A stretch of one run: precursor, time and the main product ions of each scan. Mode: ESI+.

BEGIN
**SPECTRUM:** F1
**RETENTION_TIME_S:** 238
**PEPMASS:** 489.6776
268.0969 / 16.6%
269.1005 / 2.8%
298.0762 / 3.2%
314.0862 / 5.3%
316.0826 / 3.8%
319.0942 / 4.9%
328.1024 / 12.9%
333.1127 / 36.4%
334.1131 / 2.7%
342.0652 / 2.4%
342.1176 / 86.8%
343.1185 / 5.9%
344.1127 / 3.4%
489.6776 / 100.0%
END

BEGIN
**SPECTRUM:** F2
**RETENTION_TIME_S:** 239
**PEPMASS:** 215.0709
113.0975 / 30.7%
117.9627 / 23.8%
131.9978 / 28.7%
133.9307 / 37.6%
141.9782 / 19.8%
149.9407 / 35.6%
156.8705 / 29.7%
158.1593 / 25.7%
162.0042 / 49.5%
170.9921 / 41.6%
190.9852 / 19.8%
191.0611 / 35.6%
215.0718 / 100.0%
END

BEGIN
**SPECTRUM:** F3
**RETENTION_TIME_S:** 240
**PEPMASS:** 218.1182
102.9915 / 7.1%
135.9275 / 8.7%
162.0861 / 14.3%
177.9695 / 6.2%
181.1553 / 11.2%
186.0550 / 26.7%
190.0903 / 24.5%
192.0489 / 13.0%
204.0676 / 46.9%
204.9447 / 9.0%
205.0613 / 10.2%
212.1115 / 8.4%
215.0707 / 23.9%
218.1155 / 100.0%
END

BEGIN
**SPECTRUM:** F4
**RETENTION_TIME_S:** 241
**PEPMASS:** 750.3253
83.0203 / 6.7%
210.8532 / 5.1%
333.9309 / 6.5%
336.1225 / 100.0%
337.1236 / 20.5%
356.7727 / 8.5%
437.1960 / 20.7%
438.1863 / 4.9%
439.1971 / 6.1%
443.0157 / 6.3%
510.9769 / 5.3%
599.8364 / 6.5%
607.0289 / 5.9%
686.9122 / 7.7%
END

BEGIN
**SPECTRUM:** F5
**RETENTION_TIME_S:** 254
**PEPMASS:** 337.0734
79.0145 / 48.6%
179.0738 / 50.0%
209.9268 / 24.3%
211.0955 / 61.4%
230.8746 / 55.7%
310.8474 / 34.3%
337.0719 / 100.0%
END

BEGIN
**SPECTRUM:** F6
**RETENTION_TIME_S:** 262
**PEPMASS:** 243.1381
109.0646 / 10.0%
126.9710 / 5.9%
142.0135 / 7.8%
174.8994 / 7.6%
184.9337 / 3.9%
213.8880 / 6.8%
215.8855 / 8.1%
220.0012 / 7.8%
233.9021 / 4.2%
243.1379 / 100.0%
END

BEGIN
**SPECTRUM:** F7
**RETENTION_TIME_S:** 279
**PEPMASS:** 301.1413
253.9155 / 11.9%
274.9094 / 11.1%
299.1745 / 6.9%
301.1435 / 100.0%
END

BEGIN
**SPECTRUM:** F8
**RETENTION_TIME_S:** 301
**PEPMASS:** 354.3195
89.0409 / 18.2%
95.0176 / 8.4%
99.0278 / 9.1%
99.0433 / 8.4%
100.0734 / 8.4%
131.0901 / 20.0%
145.0825 / 9.6%
295.2869 / 12.4%
313.2930 / 31.4%
331.3020 / 100.0%
332.3026 / 25.3%
333.8206 / 9.6%
352.3705 / 11.6%
354.3236 / 50.6%
END

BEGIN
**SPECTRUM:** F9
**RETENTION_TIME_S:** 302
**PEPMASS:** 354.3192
85.1052 / 14.8%
89.0362 / 8.8%
95.0160 / 9.3%
103.0553 / 9.6%
112.9673 / 9.8%
113.0786 / 9.6%
181.1972 / 18.1%
295.2852 / 15.0%
313.2942 / 37.6%
314.2930 / 15.3%
331.3028 / 100.0%
332.3071 / 45.3%
349.3126 / 35.2%
354.3235 / 60.4%
END

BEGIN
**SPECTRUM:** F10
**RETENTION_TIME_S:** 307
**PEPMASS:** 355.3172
77.0054 / 10.0%
101.0448 / 11.1%
117.0740 / 14.0%
131.0894 / 15.3%
147.0823 / 18.5%
295.2733 / 16.4%
309.3165 / 11.6%
313.2961 / 93.7%
314.2859 / 13.2%
331.2310 / 12.7%
331.3044 / 100.0%
332.3058 / 21.4%
338.3422 / 19.0%
353.2862 / 21.6%
END

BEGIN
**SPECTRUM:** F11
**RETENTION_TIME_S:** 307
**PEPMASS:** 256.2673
115.9648 / 5.3%
130.1245 / 5.8%
133.0708 / 5.5%
149.0402 / 6.9%
174.8978 / 7.8%
191.9968 / 4.1%
232.8714 / 10.6%
233.9004 / 12.2%
235.8933 / 6.7%
256.2668 / 100.0%
END

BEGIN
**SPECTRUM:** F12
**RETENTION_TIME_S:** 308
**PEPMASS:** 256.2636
129.0755 / 5.6%
155.1430 / 6.8%
158.1229 / 5.4%
173.9783 / 7.4%
189.9991 / 4.1%
191.8892 / 6.2%
192.8728 / 8.3%
202.8649 / 6.6%
211.7685 / 6.8%
213.8906 / 6.4%
215.8892 / 14.3%
233.8979 / 23.1%
251.9154 / 3.9%
256.2661 / 100.0%
END

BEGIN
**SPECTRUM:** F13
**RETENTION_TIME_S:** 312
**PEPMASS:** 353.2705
78.8900 / 11.6%
99.0622 / 24.6%
113.0761 / 12.4%
121.0664 / 11.6%
145.1034 / 11.9%
167.9953 / 11.9%
219.1766 / 11.4%
296.2781 / 18.9%
310.3117 / 11.6%
313.2888 / 29.2%
331.3033 / 76.8%
332.3055 / 12.4%
349.3111 / 11.9%
353.2733 / 100.0%
END

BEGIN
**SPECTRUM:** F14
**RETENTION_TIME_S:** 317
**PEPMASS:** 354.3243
83.0783 / 11.2%
95.0163 / 12.8%
97.1028 / 13.4%
127.0949 / 12.8%
147.0816 / 19.5%
173.1170 / 14.0%
205.1972 / 11.5%
295.2871 / 17.6%
311.2855 / 11.5%
313.2926 / 46.5%
314.2959 / 15.2%
331.3027 / 96.7%
332.3089 / 26.4%
354.3212 / 100.0%
END

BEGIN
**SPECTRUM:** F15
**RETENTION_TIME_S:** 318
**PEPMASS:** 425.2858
90.9765 / 7.6%
115.9670 / 7.9%
204.9248 / 7.6%
222.9432 / 8.9%
233.9018 / 7.1%
271.8590 / 5.6%
298.9023 / 8.4%
311.1424 / 8.1%
345.0854 / 7.6%
345.1978 / 7.1%
359.7711 / 5.9%
363.7670 / 5.1%
369.8421 / 10.4%
425.2886 / 100.0%
END

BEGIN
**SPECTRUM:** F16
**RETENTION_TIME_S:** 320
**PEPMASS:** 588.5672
97.9880 / 72.8%
103.0172 / 72.8%
166.0315 / 86.4%
315.1674 / 75.0%
323.7175 / 56.8%
357.2029 / 54.6%
367.2618 / 59.1%
386.2791 / 70.5%
425.1853 / 54.6%
539.8284 / 59.1%
556.3867 / 72.8%
558.0176 / 88.7%
585.4468 / 100.0%
586.4144 / 59.1%
END

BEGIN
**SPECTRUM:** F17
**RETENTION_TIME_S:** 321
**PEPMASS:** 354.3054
77.0072 / 10.6%
77.0211 / 13.3%
113.0770 / 11.5%
117.0770 / 10.0%
129.0770 / 16.9%
153.1627 / 12.1%
163.1137 / 8.8%
195.1432 / 8.5%
286.8178 / 8.5%
297.2932 / 9.4%
313.2942 / 49.9%
314.2995 / 9.1%
331.3032 / 100.0%
349.3091 / 9.1%
END

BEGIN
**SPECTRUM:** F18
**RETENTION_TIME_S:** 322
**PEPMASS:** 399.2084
122.9388 / 41.4%
179.1202 / 71.4%
199.0671 / 47.1%
222.0161 / 31.4%
243.0783 / 55.7%
243.2868 / 42.8%
248.9752 / 74.3%
279.0437 / 41.4%
287.1184 / 41.4%
332.8091 / 34.3%
336.9151 / 55.7%
378.0012 / 100.0%
378.9922 / 65.7%
379.1732 / 51.4%
END

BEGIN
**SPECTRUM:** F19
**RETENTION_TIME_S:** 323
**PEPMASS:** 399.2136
162.9071 / 8.4%
229.9748 / 8.1%
259.0620 / 9.3%
285.8182 / 11.8%
312.3011 / 10.6%
319.9295 / 11.5%
330.1114 / 7.8%
351.8039 / 9.9%
351.8611 / 13.7%
352.8404 / 7.5%
357.8098 / 11.5%
378.7752 / 10.6%
384.3362 / 12.4%
399.2164 / 100.0%
END

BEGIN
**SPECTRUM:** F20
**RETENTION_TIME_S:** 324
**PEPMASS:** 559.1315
140.0747 / 5.3%
223.0450 / 5.3%
283.2667 / 5.7%
291.2360 / 4.3%
301.2056 / 4.0%
373.0964 / 6.7%
374.1156 / 4.2%
385.1997 / 5.0%
453.0316 / 4.3%
455.1819 / 4.2%
476.1872 / 3.8%
504.0788 / 5.3%
557.1072 / 5.3%
559.1300 / 100.0%
END

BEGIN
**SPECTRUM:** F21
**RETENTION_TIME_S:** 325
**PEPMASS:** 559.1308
225.0465 / 7.1%
226.0605 / 4.6%
302.2206 / 4.5%
342.7748 / 4.2%
343.2397 / 6.0%
346.7944 / 5.6%
354.8596 / 5.2%
373.1008 / 8.5%
418.2742 / 6.0%
447.0869 / 4.5%
495.8911 / 7.1%
545.2294 / 4.3%
557.4913 / 4.6%
559.1329 / 100.0%
END

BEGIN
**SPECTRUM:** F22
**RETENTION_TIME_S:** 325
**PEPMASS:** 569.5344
105.0727 / 7.6%
118.0872 / 6.5%
282.2822 / 11.5%
284.2890 / 6.7%
295.8953 / 6.5%
299.3059 / 6.5%
310.3177 / 6.5%
311.2903 / 6.5%
427.1292 / 8.7%
548.5553 / 7.0%
549.5099 / 6.5%
565.5894 / 7.2%
566.5661 / 8.3%
569.5313 / 100.0%
END

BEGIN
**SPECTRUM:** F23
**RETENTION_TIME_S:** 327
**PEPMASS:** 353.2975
75.0238 / 8.6%
77.0046 / 12.6%
80.9462 / 8.1%
83.0851 / 9.1%
121.0694 / 7.9%
131.0910 / 9.1%
272.8791 / 8.4%
283.2507 / 8.9%
296.2740 / 8.4%
303.2696 / 9.1%
313.2951 / 29.8%
331.3036 / 100.0%
332.3079 / 37.7%
340.2672 / 10.8%
END

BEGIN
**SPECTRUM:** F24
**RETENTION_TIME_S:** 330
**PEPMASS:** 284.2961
102.0898 / 10.9%
133.9768 / 9.0%
148.9633 / 9.2%
222.2189 / 9.0%
233.9005 / 31.0%
243.8813 / 26.9%
244.8853 / 9.2%
254.8860 / 8.7%
260.9058 / 9.0%
261.8961 / 56.0%
267.2665 / 9.5%
279.9088 / 14.4%
281.9112 / 10.1%
284.2976 / 100.0%
END

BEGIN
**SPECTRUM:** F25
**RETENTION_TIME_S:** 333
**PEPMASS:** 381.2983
184.9796 / 9.9%
200.8756 / 11.4%
298.8710 / 16.2%
338.3426 / 9.9%
359.2037 / 8.7%
359.3284 / 10.5%
363.3272 / 9.6%
367.2865 / 7.8%
377.2565 / 17.4%
378.3137 / 6.9%
381.3021 / 100.0%
END

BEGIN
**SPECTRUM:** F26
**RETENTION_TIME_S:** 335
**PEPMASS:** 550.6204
80.9497 / 93.2%
140.0697 / 70.5%
184.8891 / 84.1%
267.0015 / 100.0%
267.1277 / 50.0%
268.8768 / 75.0%
297.9117 / 61.4%
298.3541 / 63.6%
381.2384 / 70.5%
483.6712 / 63.6%
501.9817 / 52.3%
521.0658 / 56.8%
526.9048 / 75.0%
531.2044 / 90.9%
END

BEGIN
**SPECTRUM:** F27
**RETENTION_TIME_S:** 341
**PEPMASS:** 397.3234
115.9644 / 100.0%
117.9604 / 47.5%
146.1054 / 59.0%
169.0901 / 55.7%
240.8838 / 59.0%
250.1198 / 49.2%
266.0353 / 50.8%
270.1500 / 72.1%
279.1130 / 45.9%
284.8091 / 57.4%
354.8192 / 57.4%
377.1476 / 52.4%
382.2147 / 57.4%
391.7983 / 45.9%
END

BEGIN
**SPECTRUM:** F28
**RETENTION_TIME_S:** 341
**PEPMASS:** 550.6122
102.0732 / 100.0%
146.9267 / 60.5%
193.1185 / 60.5%
216.1945 / 62.8%
291.1265 / 67.4%
299.0641 / 90.7%
303.7707 / 65.1%
311.2896 / 83.7%
319.1893 / 69.8%
337.2037 / 60.5%
384.7243 / 83.7%
400.7687 / 60.5%
413.7964 / 86.1%
478.2777 / 97.7%
END

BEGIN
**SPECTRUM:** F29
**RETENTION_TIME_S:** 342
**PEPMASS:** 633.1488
191.9094 / 5.5%
318.0988 / 5.5%
357.0642 / 8.1%
363.0263 / 7.1%
372.0787 / 5.8%
372.1163 / 6.8%
373.1056 / 5.8%
374.0999 / 12.0%
447.1208 / 7.8%
484.7435 / 5.8%
530.6111 / 6.9%
585.1627 / 5.5%
598.9697 / 6.4%
633.1508 / 100.0%
END

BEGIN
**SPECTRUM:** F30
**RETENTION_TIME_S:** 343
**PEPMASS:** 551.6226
154.0165 / 18.3%
284.8149 / 13.9%
296.3107 / 13.9%
299.3498 / 19.4%
359.2960 / 18.9%
382.3109 / 14.4%
384.7159 / 21.7%
385.9816 / 15.6%
487.7191 / 21.7%
510.3330 / 16.1%
512.3173 / 17.8%
529.9565 / 26.1%
550.0408 / 19.4%
551.6238 / 100.0%
END

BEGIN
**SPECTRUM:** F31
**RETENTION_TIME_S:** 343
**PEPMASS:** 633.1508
140.0684 / 4.9%
162.9126 / 3.0%
223.0608 / 6.8%
283.0700 / 3.2%
285.0119 / 2.6%
298.0947 / 2.8%
299.0739 / 6.8%
355.0751 / 4.8%
356.0755 / 3.6%
357.0776 / 3.0%
371.1006 / 5.2%
372.1040 / 3.6%
373.1041 / 15.0%
633.1506 / 100.0%
END

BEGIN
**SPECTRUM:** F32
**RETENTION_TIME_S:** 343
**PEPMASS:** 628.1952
223.0665 / 37.8%
266.9997 / 18.6%
281.0515 / 23.5%
297.0793 / 27.9%
299.0568 / 16.1%
299.0880 / 15.2%
300.0567 / 25.1%
355.0696 / 66.3%
355.1123 / 17.3%
356.0730 / 35.0%
357.0738 / 48.6%
371.1030 / 100.0%
372.1022 / 59.8%
477.3543 / 14.9%
END

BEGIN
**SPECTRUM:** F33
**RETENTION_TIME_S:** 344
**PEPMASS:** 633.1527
149.0441 / 3.1%
190.9061 / 4.9%
223.0679 / 3.2%
283.0511 / 4.5%
284.0867 / 3.5%
299.0786 / 3.3%
357.0734 / 3.4%
360.0362 / 3.6%
373.0927 / 7.4%
447.1041 / 3.4%
450.1078 / 3.1%
589.6955 / 3.4%
630.5060 / 4.1%
633.1523 / 100.0%
END

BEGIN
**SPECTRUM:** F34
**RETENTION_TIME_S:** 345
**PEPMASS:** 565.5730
97.0698 / 15.3%
282.2863 / 24.5%
283.2861 / 17.2%
309.3199 / 17.5%
310.3093 / 30.2%
327.3367 / 15.0%
328.3366 / 15.9%
342.7736 / 11.5%
441.1261 / 17.2%
482.7297 / 13.1%
497.1451 / 11.5%
502.1568 / 11.1%
526.3321 / 12.1%
565.5680 / 100.0%
END

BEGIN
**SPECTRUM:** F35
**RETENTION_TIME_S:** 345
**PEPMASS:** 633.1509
137.0584 / 10.3%
182.8946 / 6.4%
283.0442 / 5.8%
361.0237 / 8.0%
373.1005 / 6.2%
374.1042 / 6.4%
381.3061 / 5.4%
384.7377 / 6.4%
425.7357 / 6.2%
461.7321 / 7.0%
561.4221 / 6.2%
575.4261 / 6.2%
630.5315 / 13.0%
633.1494 / 100.0%
END

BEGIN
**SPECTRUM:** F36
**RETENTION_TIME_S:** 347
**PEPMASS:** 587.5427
145.0290 / 12.1%
162.9096 / 16.1%
244.8434 / 12.6%
290.9747 / 14.1%
299.1437 / 100.0%
322.9882 / 13.1%
360.2570 / 19.1%
391.7813 / 14.6%
426.2216 / 28.1%
495.7245 / 15.1%
567.0905 / 14.6%
585.2207 / 14.6%
585.3284 / 13.1%
586.0389 / 13.6%
END

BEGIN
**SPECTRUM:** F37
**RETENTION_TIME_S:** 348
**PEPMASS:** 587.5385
284.8043 / 8.8%
298.9740 / 9.3%
299.1324 / 23.6%
313.2973 / 8.1%
365.1978 / 8.6%
375.3156 / 8.8%
398.2246 / 6.4%
449.2548 / 7.0%
525.4094 / 7.3%
545.9838 / 9.5%
558.0265 / 7.5%
585.3292 / 11.9%
585.4039 / 9.7%
587.5468 / 100.0%
END

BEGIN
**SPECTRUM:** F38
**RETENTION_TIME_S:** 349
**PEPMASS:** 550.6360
106.0264 / 9.0%
133.9812 / 5.8%
136.0109 / 10.4%
191.9011 / 9.3%
256.1506 / 7.0%
266.8974 / 7.0%
299.3528 / 6.4%
305.1505 / 10.4%
363.2517 / 6.1%
380.1969 / 6.1%
402.7454 / 10.7%
446.6645 / 9.6%
497.2822 / 9.3%
550.6314 / 100.0%
END

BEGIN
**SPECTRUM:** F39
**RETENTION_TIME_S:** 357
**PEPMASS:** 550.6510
126.0648 / 52.8%
135.9709 / 56.6%
164.9030 / 45.3%
190.9082 / 50.9%
298.3436 / 100.0%
327.8376 / 62.3%
371.1093 / 54.7%
382.7372 / 84.9%
403.7519 / 50.9%
447.7135 / 71.7%
471.3761 / 62.3%
489.6964 / 62.3%
535.7642 / 54.7%
547.3546 / 49.0%
END

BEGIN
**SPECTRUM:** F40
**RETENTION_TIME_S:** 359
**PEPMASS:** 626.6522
80.9468 / 9.8%
158.9589 / 9.5%
190.9030 / 16.5%
221.0760 / 11.4%
299.1204 / 10.8%
304.8694 / 9.5%
356.0196 / 9.5%
357.0789 / 12.1%
358.8162 / 9.8%
536.8336 / 10.5%
623.0345 / 100.0%
623.3629 / 10.5%
624.0435 / 66.7%
624.6145 / 12.1%
END

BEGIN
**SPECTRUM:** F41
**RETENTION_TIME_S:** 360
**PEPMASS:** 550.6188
80.9445 / 40.4%
90.9772 / 71.1%
140.0689 / 53.8%
184.8893 / 46.2%
211.7998 / 36.5%
287.1424 / 48.1%
299.1189 / 46.2%
299.3400 / 73.1%
377.1522 / 65.4%
381.3107 / 36.5%
437.1259 / 100.0%
487.2469 / 44.2%
494.0233 / 69.2%
548.6123 / 48.1%
END

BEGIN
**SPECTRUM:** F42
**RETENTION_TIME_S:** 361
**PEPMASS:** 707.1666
85.0279 / 3.3%
190.8932 / 4.1%
224.0706 / 3.4%
227.1248 / 3.1%
238.9120 / 3.6%
355.0647 / 4.6%
356.0687 / 5.6%
370.1774 / 3.2%
373.1056 / 4.5%
431.0786 / 4.0%
578.5198 / 3.5%
601.6588 / 3.1%
636.9521 / 3.5%
707.1683 / 100.0%
END

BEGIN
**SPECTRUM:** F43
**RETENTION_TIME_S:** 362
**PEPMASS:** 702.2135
199.0154 / 24.4%
223.0602 / 89.8%
282.0452 / 24.4%
285.0075 / 23.5%
341.0214 / 34.6%
355.0716 / 100.0%
356.0678 / 33.6%
358.0648 / 27.2%
371.1053 / 99.1%
429.0911 / 25.3%
430.0989 / 20.7%
560.5256 / 22.1%
572.2697 / 22.1%
593.1487 / 44.2%
END

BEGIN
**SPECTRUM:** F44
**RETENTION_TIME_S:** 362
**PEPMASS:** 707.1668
223.0634 / 3.9%
281.0497 / 3.5%
284.8180 / 2.9%
298.0865 / 2.9%
299.0623 / 4.1%
355.0733 / 2.8%
356.0688 / 2.4%
371.1002 / 2.4%
373.1036 / 2.5%
382.7208 / 2.1%
447.1295 / 5.9%
448.1193 / 2.1%
585.7242 / 2.4%
707.1668 / 100.0%
END

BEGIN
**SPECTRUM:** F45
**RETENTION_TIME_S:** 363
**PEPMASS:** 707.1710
181.0950 / 3.1%
190.9024 / 5.0%
254.0866 / 3.2%
283.0518 / 4.8%
288.0114 / 3.4%
333.8034 / 3.1%
356.0420 / 3.0%
432.0879 / 5.7%
435.8407 / 3.2%
605.5416 / 3.9%
665.2951 / 4.9%
703.4514 / 4.3%
705.5432 / 4.5%
707.1675 / 100.0%
END

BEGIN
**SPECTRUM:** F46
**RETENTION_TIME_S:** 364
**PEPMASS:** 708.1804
184.8890 / 80.8%
190.9016 / 100.0%
191.9009 / 65.4%
285.8144 / 77.0%
353.2663 / 67.3%
359.9314 / 71.2%
372.8207 / 67.3%
433.0975 / 67.3%
441.7685 / 67.3%
445.2922 / 67.3%
455.8518 / 73.1%
546.6353 / 100.0%
626.8647 / 80.8%
694.3699 / 67.3%
END

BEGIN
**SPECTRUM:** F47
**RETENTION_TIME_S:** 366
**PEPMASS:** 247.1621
77.0055 / 4.3%
80.9449 / 5.5%
111.9848 / 6.1%
124.0878 / 100.0%
126.0847 / 5.9%
150.9555 / 7.3%
165.1178 / 6.5%
181.9596 / 9.6%
189.1168 / 8.2%
235.8971 / 3.7%
240.8805 / 10.0%
247.1659 / 20.4%
END

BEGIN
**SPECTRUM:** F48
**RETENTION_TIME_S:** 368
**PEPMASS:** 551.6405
82.9450 / 11.6%
90.9751 / 11.0%
107.9596 / 10.1%
284.1760 / 9.3%
294.2778 / 9.3%
295.2753 / 11.6%
297.2651 / 9.3%
314.8228 / 10.7%
351.7703 / 9.6%
430.6522 / 10.1%
443.1757 / 11.6%
507.6646 / 9.6%
535.5162 / 15.4%
551.6335 / 100.0%
END

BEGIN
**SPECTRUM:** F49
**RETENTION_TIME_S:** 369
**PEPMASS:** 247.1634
80.9480 / 13.1%
124.0864 / 100.0%
125.0876 / 4.6%
125.8718 / 4.1%
126.0934 / 9.7%
133.9834 / 4.8%
189.1141 / 12.4%
222.8576 / 5.6%
230.8858 / 3.9%
236.8984 / 6.6%
240.8787 / 3.9%
247.1641 / 29.6%
END

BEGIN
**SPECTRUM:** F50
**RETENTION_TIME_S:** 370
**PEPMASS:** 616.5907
133.9838 / 58.1%
141.9789 / 62.2%
156.0126 / 48.6%
290.9280 / 98.6%
298.9776 / 56.7%
400.7327 / 48.6%
413.9659 / 54.1%
472.2870 / 59.4%
477.9840 / 94.6%
497.4005 / 56.7%
540.0096 / 48.6%
558.0035 / 100.0%
559.5228 / 86.5%
575.4911 / 52.7%
END

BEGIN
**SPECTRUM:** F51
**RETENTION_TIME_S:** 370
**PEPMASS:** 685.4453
175.0351 / 10.1%
192.9040 / 14.1%
281.1216 / 12.1%
285.8078 / 10.1%
302.8280 / 16.3%
354.9800 / 12.7%
418.7185 / 13.7%
471.7132 / 15.0%
495.3069 / 10.8%
505.0127 / 10.1%
521.7699 / 10.8%
593.4421 / 11.1%
646.8319 / 10.8%
685.4418 / 100.0%
END

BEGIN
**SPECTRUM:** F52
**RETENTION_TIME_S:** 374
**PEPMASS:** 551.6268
82.9468 / 35.8%
117.9582 / 44.2%
156.9988 / 40.0%
167.8878 / 40.0%
282.2761 / 53.7%
298.3433 / 100.0%
322.8549 / 43.2%
357.1493 / 32.6%
376.9342 / 38.9%
402.3792 / 34.7%
434.9819 / 31.6%
443.8091 / 31.6%
446.7158 / 38.9%
539.6974 / 32.6%
END

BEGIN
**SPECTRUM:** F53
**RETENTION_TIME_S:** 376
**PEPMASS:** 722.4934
190.9022 / 3.3%
276.8067 / 4.9%
439.2072 / 4.8%
495.2662 / 4.1%
551.3348 / 4.8%
607.3919 / 8.1%
609.3844 / 3.3%
663.4588 / 9.9%
664.4547 / 5.7%
665.4608 / 12.0%
683.3872 / 3.2%
685.4390 / 100.0%
686.3060 / 3.2%
686.4377 / 26.9%
END

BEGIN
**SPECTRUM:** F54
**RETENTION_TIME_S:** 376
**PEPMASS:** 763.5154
101.0705 / 100.0%
179.0008 / 6.5%
184.0748 / 6.3%
256.8247 / 8.3%
282.8250 / 11.0%
302.8359 / 9.2%
358.8235 / 7.6%
365.9844 / 7.6%
379.1687 / 7.6%
452.7611 / 10.3%
495.1241 / 7.0%
520.2833 / 7.4%
539.3318 / 8.1%
719.3884 / 8.5%
END

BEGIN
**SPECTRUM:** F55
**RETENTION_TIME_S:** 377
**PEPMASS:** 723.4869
495.2588 / 2.1%
551.3224 / 3.9%
552.3332 / 2.0%
607.3961 / 4.3%
608.4070 / 2.7%
663.4552 / 10.6%
664.4513 / 4.6%
685.4342 / 100.0%
686.4384 / 34.0%
687.4481 / 5.9%
END

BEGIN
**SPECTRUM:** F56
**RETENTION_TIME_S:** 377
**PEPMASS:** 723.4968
495.2668 / 4.8%
551.3303 / 5.3%
552.3392 / 2.0%
607.3950 / 7.1%
663.4546 / 11.2%
664.4503 / 3.5%
665.4575 / 2.1%
685.4342 / 100.0%
686.4390 / 26.5%
687.4425 / 5.7%
END

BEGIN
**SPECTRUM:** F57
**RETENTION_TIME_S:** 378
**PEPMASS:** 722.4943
342.7789 / 2.7%
439.2021 / 3.0%
495.2683 / 3.5%
551.3304 / 5.1%
607.3881 / 9.0%
663.4587 / 20.2%
664.4534 / 8.6%
665.4606 / 3.6%
685.4354 / 100.0%
686.3523 / 3.1%
686.4398 / 34.7%
END

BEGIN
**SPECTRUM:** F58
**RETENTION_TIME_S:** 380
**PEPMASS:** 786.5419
82.9444 / 9.3%
124.0881 / 100.0%
125.0876 / 13.8%
190.8990 / 12.5%
284.8152 / 11.4%
353.2660 / 12.2%
452.7240 / 13.6%
495.2656 / 11.7%
496.2740 / 10.1%
512.0984 / 12.0%
551.3315 / 12.5%
663.4531 / 32.4%
664.4705 / 9.8%
783.2045 / 9.8%
END

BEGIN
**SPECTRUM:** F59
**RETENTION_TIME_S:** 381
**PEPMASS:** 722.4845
315.2334 / 2.2%
439.2027 / 2.1%
495.2662 / 3.2%
551.3270 / 6.1%
552.3325 / 3.4%
603.5142 / 2.0%
607.3909 / 11.7%
608.3863 / 3.8%
663.4514 / 21.7%
664.4585 / 7.6%
665.4539 / 4.1%
685.4331 / 100.0%
686.4355 / 27.9%
703.4545 / 2.8%
END

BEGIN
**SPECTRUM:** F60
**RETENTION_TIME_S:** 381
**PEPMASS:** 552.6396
80.9483 / 8.3%
184.8876 / 4.5%
190.9141 / 4.5%
192.9072 / 6.9%
284.8165 / 11.0%
298.3424 / 12.7%
307.2235 / 5.0%
338.9848 / 6.7%
384.7357 / 9.3%
385.7365 / 5.7%
550.4450 / 4.6%
550.5298 / 10.3%
550.6332 / 100.0%
552.6403 / 16.5%
END

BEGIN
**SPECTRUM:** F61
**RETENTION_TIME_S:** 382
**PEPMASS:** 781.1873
124.0844 / 4.9%
284.8119 / 5.9%
299.0655 / 10.8%
355.0702 / 7.3%
356.0691 / 11.7%
357.0699 / 7.2%
359.0281 / 6.5%
360.0656 / 4.6%
371.1151 / 11.3%
372.1069 / 5.2%
373.1022 / 13.3%
400.7300 / 6.0%
447.1168 / 4.5%
781.1859 / 100.0%
END

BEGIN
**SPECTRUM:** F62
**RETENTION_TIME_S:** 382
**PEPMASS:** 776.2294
147.0695 / 20.4%
223.0647 / 53.5%
281.0497 / 23.7%
297.0856 / 29.8%
355.0673 / 45.7%
356.0830 / 24.5%
357.0683 / 25.7%
371.1011 / 100.0%
372.0982 / 51.9%
415.0361 / 39.6%
429.0866 / 33.1%
445.1182 / 40.4%
446.1267 / 43.3%
447.1210 / 21.2%
END

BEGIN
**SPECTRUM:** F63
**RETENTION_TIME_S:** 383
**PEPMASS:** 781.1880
223.0661 / 3.5%
284.8094 / 3.1%
299.0603 / 4.8%
356.0673 / 11.8%
357.0691 / 6.1%
371.0981 / 5.3%
372.1085 / 10.9%
373.1011 / 8.2%
390.1144 / 4.6%
429.0740 / 3.2%
445.1276 / 4.8%
446.1213 / 6.2%
503.1099 / 3.6%
781.1857 / 100.0%
END

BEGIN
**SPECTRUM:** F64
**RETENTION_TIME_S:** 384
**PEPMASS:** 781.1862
124.0904 / 9.1%
149.0375 / 4.7%
223.0681 / 9.2%
278.0226 / 5.0%
281.0503 / 6.3%
283.0665 / 5.0%
358.0833 / 5.8%
359.0263 / 5.8%
361.0289 / 5.7%
372.1036 / 11.7%
429.0979 / 5.7%
445.1147 / 8.0%
562.7025 / 5.0%
781.1863 / 100.0%
END

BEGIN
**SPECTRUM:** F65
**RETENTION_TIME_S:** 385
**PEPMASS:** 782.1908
124.0891 / 7.5%
342.7764 / 18.2%
371.1020 / 12.4%
375.1082 / 7.5%
382.3065 / 6.0%
419.8437 / 6.6%
447.1143 / 10.5%
465.7114 / 6.0%
495.2702 / 7.7%
507.3830 / 9.9%
511.5305 / 6.2%
614.8146 / 6.2%
720.5100 / 6.7%
782.1923 / 100.0%
END

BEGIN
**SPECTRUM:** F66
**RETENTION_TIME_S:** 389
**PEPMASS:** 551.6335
107.9714 / 9.7%
191.9075 / 10.8%
242.8524 / 9.7%
243.9096 / 10.2%
261.0815 / 8.8%
269.9955 / 9.4%
294.9394 / 8.8%
357.0760 / 10.8%
452.1933 / 8.0%
506.7142 / 11.9%
519.3832 / 9.4%
535.5115 / 18.5%
549.3878 / 10.8%
551.6334 / 100.0%
END

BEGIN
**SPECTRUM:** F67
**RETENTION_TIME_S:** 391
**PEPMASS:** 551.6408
96.9191 / 87.5%
107.9635 / 77.5%
114.9842 / 97.5%
146.9134 / 60.0%
165.9264 / 62.5%
293.7073 / 87.5%
298.3465 / 55.0%
305.0979 / 100.0%
342.8941 / 67.5%
425.9505 / 80.0%
490.3317 / 67.5%
508.9810 / 57.5%
548.3445 / 90.0%
548.4402 / 55.0%
END

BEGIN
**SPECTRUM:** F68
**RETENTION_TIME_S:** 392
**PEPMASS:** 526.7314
80.9505 / 11.4%
137.0572 / 10.4%
183.1781 / 12.7%
184.8915 / 13.4%
188.9116 / 9.4%
190.9016 / 100.0%
191.8987 / 9.1%
276.8815 / 11.1%
294.0251 / 11.4%
447.9992 / 12.4%
455.7403 / 13.7%
479.8242 / 9.4%
523.5976 / 10.7%
524.6091 / 12.7%
END

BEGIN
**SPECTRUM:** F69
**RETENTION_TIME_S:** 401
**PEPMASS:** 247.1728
80.9477 / 17.5%
118.9650 / 4.5%
123.9091 / 4.7%
124.0875 / 100.0%
125.0900 / 16.1%
165.1156 / 7.3%
188.1099 / 5.7%
228.1407 / 4.1%
237.8912 / 5.7%
241.8808 / 4.7%
END

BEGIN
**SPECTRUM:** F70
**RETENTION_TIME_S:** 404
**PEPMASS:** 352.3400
141.1116 / 6.4%
145.1046 / 8.5%
159.0628 / 6.8%
162.0184 / 6.4%
178.0923 / 6.4%
245.2298 / 8.3%
249.2247 / 6.4%
291.8850 / 6.4%
311.3156 / 13.9%
329.3215 / 100.0%
330.3322 / 6.4%
331.3331 / 9.6%
350.1952 / 13.0%
352.3430 / 32.2%
END

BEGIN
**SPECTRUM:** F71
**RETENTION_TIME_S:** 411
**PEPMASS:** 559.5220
80.9478 / 21.0%
90.9773 / 18.0%
107.9701 / 10.5%
180.8710 / 9.5%
223.8889 / 13.0%
280.2589 / 8.0%
325.8748 / 9.3%
342.7733 / 21.3%
354.9846 / 8.3%
358.1210 / 9.3%
400.7419 / 9.5%
499.3109 / 8.5%
557.1942 / 10.7%
559.5240 / 100.0%
END

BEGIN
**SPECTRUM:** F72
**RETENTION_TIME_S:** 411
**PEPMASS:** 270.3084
155.1482 / 78.0%
163.0805 / 100.0%
254.2455 / 74.0%
END

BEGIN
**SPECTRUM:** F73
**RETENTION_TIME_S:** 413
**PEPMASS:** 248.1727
80.9478 / 28.2%
85.9960 / 5.0%
124.0870 / 100.0%
140.0291 / 3.6%
148.0892 / 4.6%
149.0847 / 4.2%
165.1155 / 11.9%
189.1172 / 3.9%
206.1389 / 3.8%
224.9665 / 4.7%
END

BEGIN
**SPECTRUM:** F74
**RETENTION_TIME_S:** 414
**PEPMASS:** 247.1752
80.9484 / 11.6%
107.9663 / 4.9%
124.0875 / 100.0%
125.0841 / 14.5%
148.0873 / 11.0%
149.0831 / 4.5%
189.1158 / 3.1%
203.0343 / 5.6%
206.1331 / 4.7%
217.8840 / 6.6%
228.2424 / 5.8%
230.8931 / 3.9%
240.8718 / 4.9%
END

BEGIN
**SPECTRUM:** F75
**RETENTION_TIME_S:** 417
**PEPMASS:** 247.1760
90.9766 / 5.9%
124.0868 / 100.0%
125.0897 / 11.0%
127.8945 / 2.8%
148.0887 / 3.4%
166.1144 / 5.4%
167.9887 / 3.6%
206.1283 / 3.3%
235.8710 / 5.0%
END

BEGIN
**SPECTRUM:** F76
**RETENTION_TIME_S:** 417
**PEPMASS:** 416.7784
80.9477 / 100.0%
82.9414 / 9.6%
90.9759 / 7.3%
107.9671 / 5.9%
118.9766 / 7.0%
119.0851 / 19.9%
129.9337 / 6.6%
136.0831 / 6.3%
190.9026 / 19.0%
210.8965 / 6.8%
249.9811 / 8.7%
289.9748 / 8.9%
353.2328 / 8.7%
415.2217 / 7.3%
END

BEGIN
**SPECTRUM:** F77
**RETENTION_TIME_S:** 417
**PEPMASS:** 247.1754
80.9487 / 28.2%
82.9488 / 4.7%
118.9648 / 6.3%
120.9674 / 4.6%
124.0658 / 6.3%
124.0874 / 100.0%
148.0892 / 8.9%
165.1149 / 10.9%
189.1119 / 11.7%
207.1461 / 3.0%
222.8735 / 7.7%
232.0869 / 6.3%
END

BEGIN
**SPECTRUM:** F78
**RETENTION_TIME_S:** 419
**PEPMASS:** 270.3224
184.9016 / 61.0%
254.2621 / 100.0%
END

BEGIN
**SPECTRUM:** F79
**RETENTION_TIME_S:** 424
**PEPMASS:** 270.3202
134.9693 / 5.2%
155.1479 / 7.6%
171.9951 / 3.5%
186.2265 / 9.8%
227.0690 / 4.6%
254.2448 / 6.9%
270.3164 / 100.0%
END

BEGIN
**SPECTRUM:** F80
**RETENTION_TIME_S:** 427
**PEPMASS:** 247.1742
80.9485 / 27.3%
83.0608 / 5.1%
107.0622 / 4.5%
124.0885 / 100.0%
124.8737 / 3.7%
124.9223 / 3.0%
125.0909 / 5.1%
148.0865 / 5.9%
165.1143 / 4.8%
181.9730 / 8.2%
183.9738 / 4.2%
206.1378 / 11.6%
207.1456 / 3.1%
240.8783 / 3.0%
END

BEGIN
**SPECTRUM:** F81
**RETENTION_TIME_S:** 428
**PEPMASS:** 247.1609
80.9480 / 19.8%
124.0874 / 100.0%
125.0868 / 8.4%
129.9388 / 2.9%
148.0856 / 9.0%
150.1200 / 3.3%
165.1198 / 4.3%
166.1142 / 3.2%
189.1131 / 4.5%
204.8653 / 4.9%
206.1385 / 2.2%
240.8771 / 3.4%
247.1642 / 10.5%
END

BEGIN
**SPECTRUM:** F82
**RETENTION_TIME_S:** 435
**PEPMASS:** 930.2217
258.8958 / 27.8%
298.0793 / 38.1%
355.0804 / 90.5%
356.0772 / 34.9%
372.0989 / 34.1%
373.1048 / 51.6%
402.7413 / 30.1%
418.7650 / 28.6%
422.8848 / 34.1%
438.2008 / 37.3%
445.1205 / 29.4%
591.6992 / 28.6%
788.4381 / 30.1%
930.2257 / 100.0%
END

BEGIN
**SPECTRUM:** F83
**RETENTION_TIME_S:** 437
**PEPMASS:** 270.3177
89.0815 / 9.2%
135.0042 / 10.8%
167.8787 / 5.6%
172.1020 / 8.3%
202.9389 / 10.6%
211.0626 / 8.3%
223.0616 / 8.6%
254.1424 / 11.7%
254.2574 / 7.8%
270.3191 / 100.0%
END

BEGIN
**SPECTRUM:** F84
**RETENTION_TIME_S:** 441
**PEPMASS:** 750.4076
150.9807 / 15.8%
158.9635 / 14.7%
161.0203 / 10.6%
190.8945 / 10.9%
226.9475 / 15.5%
253.1391 / 10.3%
322.7802 / 10.3%
469.3547 / 13.0%
604.6217 / 11.1%
693.3499 / 28.3%
695.3436 / 12.2%
709.3835 / 100.0%
710.3829 / 17.4%
711.3941 / 35.6%
END

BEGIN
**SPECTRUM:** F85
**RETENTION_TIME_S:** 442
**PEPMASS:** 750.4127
184.8947 / 9.9%
191.1425 / 8.9%
216.0067 / 8.3%
218.9172 / 8.0%
233.0985 / 12.2%
270.9936 / 8.3%
400.7430 / 10.6%
409.8398 / 8.9%
487.1670 / 8.5%
709.3795 / 100.0%
710.3845 / 52.5%
711.3690 / 31.2%
711.4041 / 21.8%
712.3832 / 19.0%
END

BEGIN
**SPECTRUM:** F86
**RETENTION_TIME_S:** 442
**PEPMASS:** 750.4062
132.9846 / 6.6%
225.1669 / 7.7%
258.9034 / 11.1%
416.7763 / 8.5%
488.1815 / 7.2%
653.3286 / 6.3%
656.6073 / 6.5%
693.3502 / 12.8%
693.3720 / 14.3%
695.3366 / 11.4%
709.3821 / 100.0%
710.3879 / 58.3%
711.3861 / 38.2%
712.3850 / 27.8%
END

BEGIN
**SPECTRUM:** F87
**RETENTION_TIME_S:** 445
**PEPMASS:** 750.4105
255.1127 / 9.1%
333.0733 / 9.6%
362.9485 / 9.1%
412.8510 / 9.3%
456.7740 / 9.6%
631.4321 / 9.9%
653.3301 / 10.4%
693.3575 / 18.2%
695.3660 / 9.9%
709.3771 / 100.0%
710.3817 / 42.9%
711.3728 / 60.6%
712.3773 / 38.6%
713.7049 / 10.4%
END

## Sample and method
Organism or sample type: Homo sapiens
MS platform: maXis
Run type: standard
Study: DrugMetabolism
